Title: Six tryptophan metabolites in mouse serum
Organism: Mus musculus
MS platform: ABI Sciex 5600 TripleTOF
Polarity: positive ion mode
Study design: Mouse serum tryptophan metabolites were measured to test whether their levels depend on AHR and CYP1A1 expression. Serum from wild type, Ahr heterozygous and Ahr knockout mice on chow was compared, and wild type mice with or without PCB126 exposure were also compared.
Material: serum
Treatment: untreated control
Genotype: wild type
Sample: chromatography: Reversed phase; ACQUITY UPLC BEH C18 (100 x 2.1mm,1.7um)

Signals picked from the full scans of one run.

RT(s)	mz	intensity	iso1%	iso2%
90	291.9883	1.4e3	-	-
90	324.0144	9.0e2	-	-
90	391.2846	7.9e2	-	-
90	98.9841	7.6e2	-	-
90	356.9467	5.6e2	-	-
90	258.1099	5.3e2	-	-
93	306.0806	1.1e3	-	-
93	323.0033	6.3e2	-	-
93	875.0443	4.9e2	-	-
93	539.1291	4.1e2	-	-
93	110.9746	3.4e2	-	-
95	113.0341	2.1e3	-	-
95	312.1138	1.8e3	-	-
95	326.0571	1.0e3	-	-
95	318.0695	8.9e2	-	-
95	733.0976	8.9e2	-	-
95	749.0774	8.2e2	-	-
95	756.0915	7.0e2	-	-
95	205.0631	6.1e2	-	-
95	116.0700	3.6e2	-	-
98	119.0486	1.3e3	-	-
98	416.0164	6.9e2	-	-
98	233.1143	6.6e2	-	-
98	365.1129	5.3e2	-	-
98	475.2876	4.5e2	-	-
98	459.2557	3.4e2	-	-
98	288.1205	2.4e2	-	-
100	380.0052	1.7e3	-	-
100	353.0177	1.4e3	-	-
100	352.0094	1.2e3	-	-
100	213.9798	1.2e3	-	-
100	213.1102	8.9e2	-	-
100	241.1546	8.6e2	-	-
100	337.0458	8.5e2	-	-
100	307.9826	6.8e2	-	-
100	270.9233	5.2e2	-	-
100	417.2460	5.1e2	-	-
100	401.2160	5.0e2	-	-
100	447.2931	4.9e2	-	-
100	142.9387	4.0e2	-	-
100	241.1036	2.9e2	-	-
100	247.0123	2.4e2	-	-
102	259.0305	1.9e3	28	24
102	377.0577	1.7e3	-	-
102	231.0840	1.7e3	-	-
102	393.0347	1.7e3	-	-
102	319.9831	1.6e3	-	-
102	251.0643	1.1e3	-	-
102	174.1233	8.2e2	-	-
102	363.9744	4.9e2	-	-
102	303.0070	4.6e2	-	-
102	347.9319	4.4e2	-	-
102	230.9827	3.8e2	-	-
102	349.0648	3.4e2	-	-
102	558.8837	2.8e2	-	-
105	372.9766	2.0e3	-	-
105	356.9997	1.5e3	-	-
105	162.9974	1.3e3	-	-
105	387.9436	1.2e3	-	-
105	189.9564	9.8e2	-	-
105	406.0028	8.5e2	-	-
105	73.0282	8.3e2	-	-
105	409.9230	7.6e2	-	-
105	394.9569	7.3e2	-	-
105	321.0675	5.5e2	-	-
105	374.8991	4.9e2	-	-
105	313.1610	4.3e2	-	-
105	445.2799	4.0e2	-	-
105	261.9753	3.9e2	-	-
105	55.0173	3.6e2	-	-
105	312.9626	3.5e2	-	-
105	380.0418	3.2e2	-	-
105	304.9312	3.1e2	-	-
105	299.9563	3.0e2	-	-
105	339.1569	2.7e2	-	-
105	292.9052	2.2e2	-	-
105	171.9902	2.1e2	-	-
107	268.1045	6.8e2	-	-
107	156.9806	5.6e2	-	-
107	435.0127	5.6e2	-	-
107	431.9029	3.7e2	-	-
107	381.0510	3.7e2	-	-
107	171.0626	3.6e2	-	-
107	378.9816	3.2e2	-	-
107	335.1260	3.0e2	-	-
107	254.9485	2.8e2	-	-
107	337.2232	2.7e2	-	-
109	281.1063	2.3e2	-	-
109	218.9580	1.8e2	-	-
114	257.2479	7.7e2	-	-
114	285.2801	5.5e2	-	-
114	358.9973	5.2e2	-	-
114	425.3127	5.1e2	-	-
114	275.9941	4.6e2	-	-
114	277.0003	3.7e2	-	-
114	262.8876	3.5e2	-	-
114	344.0870	2.9e2	-	-
114	360.9226	2.2e2	-	-
114	511.3450	1.4e2	-	-
117	262.0140	8.1e2	-	-
117	154.0476	3.5e2	-	-
117	327.1774	2.5e2	-	-
117	366.0621	2.5e2	-	-
117	413.2681	2.5e2	-	-
117	386.0432	1.8e2	-	-
117	182.9609	1.6e2	-	-
117	128.9707	1.2e2	-	-
119	203.9715	7.8e2	-	-
119	345.0173	5.0e2	-	-
119	329.0399	3.5e2	-	-
119	185.0423	3.2e2	-	-
119	189.0075	2.4e2	-	-
119	392.2879	2.0e2	-	-
121	217.9885	6.3e2	-	-
121	240.9705	3.6e2	-	-
121	574.1596	3.2e2	-	-
121	338.0309	3.2e2	-	-
121	338.9503	2.9e2	-	-
121	255.9356	2.7e2	-	-
121	157.9656	2.1e2	-	-
121	124.9667	1.4e2	-	-
124	127.0363	1.2e3	-	-
124	256.9421	3.9e2	-	-
124	409.2824	3.4e2	-	-
124	471.1349	3.3e2	-	-
124	293.1959	2.8e2	-	-
124	306.0052	2.8e2	-	-
124	302.1350	2.5e2	-	-
126	204.9791	9.8e2	-	-
126	149.0192	5.0e2	-	-
126	263.0198	4.9e2	-	-
126	218.9938	4.4e2	-	-
126	173.0287	3.3e2	-	-
126	318.9754	2.4e2	-	-
126	194.9498	2.3e2	-	-
126	206.9819	2.0e2	-	-
126	217.0026	1.8e2	-	-
126	87.0433	1.6e2	-	-
128	371.1019	8.4e2	-	-
128	372.1026	4.9e2	-	-
128	285.2776	4.7e2	-	-
128	69.0696	4.7e2	-	-
128	437.0681	2.9e2	-	-
128	251.1861	2.7e2	-	-
128	443.1297	2.1e2	-	-
131	270.0911	2.8e2	-	-
131	136.9237	2.7e2	-	-
131	309.0441	2.5e2	-	-
131	115.0741	2.0e2	-	-
131	145.9286	1.9e2	-	-
133	307.0447	2.1e3	-	-
133	154.0833	1.6e3	-	-
133	175.0479	8.8e2	-	-
133	136.0390	5.4e2	-	-
133	185.0766	4.1e2	-	-
133	232.0269	3.1e2	-	-
133	355.0926	2.4e2	-	-
136	153.0659	1.3e3	-	-
136	459.0470	4.9e2	-	-
136	541.3973	4.8e2	-	-
136	366.2475	4.2e2	-	-
136	231.0106	2.8e2	-	-
136	410.2791	2.6e2	-	-
136	133.9274	2.4e2	-	-
136	56.9421	2.2e2	-	-
136	56.9645	2.0e2	-	-
136	173.9610	2.0e2	-	-
136	424.2944	1.9e2	-	-
138	155.0826	1.1e3	-	-
138	128.0698	7.1e2	-	-
138	176.0669	6.3e2	-	-
138	156.9644	3.9e2	-	-
138	372.0640	3.3e2	-	-
138	193.0976	3.2e2	-	-
138	279.1816	3.0e2	-	-
140	357.1885	4.1e2	-	-
140	374.0680	3.5e2	-	-
140	56.0115	1.8e2	-	-
143	131.6910	5.7e2	-	-
143	329.1529	5.3e2	-	-
143	204.0619	3.1e2	-	-
143	175.0878	2.7e2	-	-
143	278.5752	2.6e2	-	-
145	141.9582	1.8e3	19	-
145	351.2370	4.8e2	-	-
145	147.0666	4.6e2	-	-
145	467.3202	4.4e2	-	-
145	192.0889	3.3e2	-	-
147	351.1824	1.0e3	-	-
147	614.1621	8.8e2	-	-
147	204.1235	8.1e2	-	-
147	110.0082	6.0e2	-	-
147	425.3112	5.0e2	-	-
147	318.0679	4.1e2	-	-
147	291.9498	1.9e2	-	-
147	69.0124	1.3e2	-	-
150	221.0924	9.4e2	-	-
150	302.1357	6.0e2	-	-
150	159.9645	5.5e2	-	-
150	343.0629	5.4e2	-	-
150	820.8662	4.5e2	-	-
150	821.3782	4.3e2	-	-
150	373.1647	3.9e2	-	-
150	484.1135	3.6e2	-	-
150	194.1165	3.1e2	-	-
150	130.0492	2.3e2	-	-
150	114.9700	2.0e2	-	-
150	326.0565	1.9e2	-	-
150	129.0533	1.9e2	-	-
150	161.9706	1.9e2	-	-
152	191.0816	1.6e3	-	-
152	469.1064	1.2e3	-	-
152	347.1571	6.5e2	-	-
152	162.0552	5.6e2	-	-
152	309.2251	5.3e2	-	-
152	335.1268	5.0e2	-	-
152	317.1380	4.4e2	-	-
152	255.1240	3.7e2	-	-
152	547.3444	3.5e2	-	-
152	395.2645	3.2e2	-	-
152	483.3495	3.1e2	-	-
152	313.1418	2.7e2	-	-
155	641.1546	1.4e3	55	-
155	316.1389	1.1e3	-	-
155	213.0634	6.2e2	-	-
155	155.0016	6.1e2	-	-
155	281.1494	4.1e2	-	-
155	342.1649	3.2e2	-	-
155	353.1359	2.6e2	-	-
157	239.1397	1.5e3	-	-
157	328.0885	5.4e2	-	-
157	299.1422	4.0e2	-	-
157	144.0660	2.6e2	-	-
157	322.1088	2.5e2	-	-
157	341.0961	1.3e2	-	-
159	655.1708	1.4e3	-	-
159	297.1086	9.3e2	-	-
159	381.0863	3.1e2	-	-
159	337.2207	1.8e2	-	-
162	239.0993	9.1e2	-	-
162	173.0788	7.8e2	-	-
162	201.0727	2.7e2	-	-
162	313.0917	2.2e2	-	-
162	56.9646	1.1e2	-	-
162	171.9938	1.1e2	-	-
164	302.1711	2.0e3	-	-
164	367.1502	1.6e3	37	-
164	72.9364	4.3e2	-	-
164	337.2243	4.2e2	-	-
164	413.2666	4.1e2	-	-
164	415.2291	2.8e2	-	-
164	384.1405	2.8e2	-	-
164	153.0528	1.6e2	-	-
164	98.9614	1.5e2	-	-
166	354.1294	4.9e2	-	-
166	136.0754	3.4e2	-	-
166	243.0838	1.5e2	-	-
166	149.0227	1.5e2	-	-
166	517.3014	1.3e2	-	-
166	187.9236	1.1e2	-	-
169	140.0680	7.0e2	-	-
169	533.3280	3.6e2	-	-
169	211.0574	3.3e2	-	-
169	401.2169	3.2e2	-	-
169	171.0621	1.5e2	-	-
171	237.0875	6.6e2	-	-
171	301.0836	5.5e2	-	-
171	271.1152	2.0e2	-	-
171	483.3540	1.7e2	-	-
171	233.9830	1.4e2	-	-
174	309.2284	4.5e2	-	-
174	336.1265	2.2e2	-	-
174	195.9141	1.7e2	-	-
174	116.0706	1.6e2	-	-
176	199.1075	7.1e2	-	-
176	392.2870	3.6e2	-	-
176	316.1837	2.4e2	-	-
178	107.0484	1.3e3	-	-
178	210.0493	1.2e3	-	-
178	119.7076	1.1e3	-	-
178	91.0539	4.9e2	-	-
178	172.0972	4.4e2	-	-
178	55.0055	3.9e2	-	-
178	172.9556	2.5e2	-	-
178	445.1219	2.0e2	-	-
181	122.9638	1.1e3	-	-
181	371.1013	9.1e2	-	-
181	489.3036	6.6e2	-	-
181	143.9589	5.4e2	-	-
181	59.0498	5.0e2	-	-
181	102.0928	4.8e2	-	-
181	236.9384	3.5e2	-	-
181	511.3505	3.4e2	-	-
181	395.2685	3.0e2	-	-
181	199.0566	2.8e2	-	-
181	327.1786	2.7e2	-	-
183	257.1362	7.5e2	-	-
183	97.9678	6.5e2	-	-
183	255.1203	5.0e2	-	-
183	426.3158	3.7e2	-	-
183	445.2774	3.5e2	-	-
183	71.9288	3.4e2	-	-
183	182.9607	3.3e2	-	-
183	394.1311	3.1e2	-	-
183	161.9698	2.3e2	-	-
183	56.9420	1.3e2	-	-
183	97.0290	8.7e1	-	-
185	221.0906	5.2e2	-	-
185	184.9847	2.2e2	-	-
185	60.0439	1.9e2	-	-
188	310.1288	1.5e3	-	-
188	350.1229	3.4e2	-	-
188	211.0945	2.7e2	-	-
188	182.9846	1.5e2	-	-
190	366.1691	4.8e2	-	-
190	387.2030	2.5e2	-	-
190	76.0392	1.8e2	-	-
190	142.9387	1.2e2	-	-
193	53.0135	5.8e2	-	-
193	190.0454	5.1e2	-	-
195	127.0726	1.7e3	-	-
195	381.0799	1.7e3	20	-
195	189.0435	1.6e3	-	-
195	169.0182	1.0e3	-	-
195	199.0293	7.8e2	-	-
195	155.9862	3.0e2	-	-
195	56.9642	1.8e2	-	-
197	396.2656	2.2e2	-	-
197	429.2437	2.1e2	-	-
197	390.2578	2.0e2	-	-
197	231.1589	1.4e2	-	-
197	279.1811	1.4e2	-	-
197	123.0434	1.0e2	-	-
197	82.0137	7.4e1	-	-
200	285.1317	5.4e2	-	-
200	409.2802	4.3e2	-	-
200	336.1299	4.3e2	-	-
200	413.2659	4.0e2	-	-
200	337.2222	3.4e2	-	-
200	351.2379	3.3e2	-	-
200	183.0642	2.9e2	-	-
200	432.2661	2.6e2	-	-
200	145.9300	2.6e2	-	-
200	330.1963	2.5e2	-	-
200	200.0342	2.3e2	-	-
200	569.3839	2.3e2	-	-
200	392.2847	2.1e2	-	-
200	533.3328	1.9e2	-	-
200	149.0225	1.5e2	-	-
200	253.1770	1.3e2	-	-
202	55.0096	2.8e2	-	-
202	149.0595	1.6e2	-	-
204	408.1447	5.2e2	-	-
207	255.0588	5.4e2	-	-
207	299.1477	4.1e2	-	-
207	122.0956	1.7e2	-	-
207	126.9650	1.6e2	-	-
207	820.8618	1.2e2	-	-
207	116.0703	1.2e2	-	-
209	225.0733	1.3e3	-	-
209	185.0797	7.5e2	-	-
209	376.1713	7.3e2	-	-
209	336.1552	6.1e2	-	-
209	155.0700	2.0e2	-	-
209	415.2320	1.8e2	-	-
209	293.8553	1.3e2	-	-
209	195.9126	1.3e2	-	-
209	130.1584	9.4e1	-	-
212	475.2877	3.6e2	-	-
212	489.3040	2.8e2	-	-
212	511.3481	2.7e2	-	-
212	821.3676	2.4e2	-	-
212	255.0842	2.1e2	-	-
212	154.9667	1.4e2	-	-
212	251.1871	1.4e2	-	-
212	299.1823	1.2e2	-	-
214	173.0797	3.7e2	-	-
214	525.3644	2.4e2	-	-
214	505.3328	2.4e2	-	-
214	332.2129	2.3e2	-	-
214	133.9271	2.2e2	-	-
214	130.0511	1.1e2	-	-
216	299.1447	6.4e2	-	-
216	343.1737	5.3e2	-	-
216	233.0779	2.7e2	-	-
216	164.9202	2.4e2	-	-
216	445.2428	1.1e2	-	-
216	53.8446	1.0e2	-	-
219	243.1200	9.5e2	-	-
219	197.0785	8.8e2	-	-
219	190.9319	7.3e2	-	-
219	357.1884	6.7e2	-	-
219	101.0592	6.4e2	-	-
219	453.3072	4.1e2	-	-
219	329.1581	4.1e2	-	-
219	163.0770	2.0e2	-	-
219	56.9413	1.9e2	-	-
219	98.9608	1.1e2	-	-
223	249.0616	1.3e3	-	-
223	221.0913	1.1e3	-	-
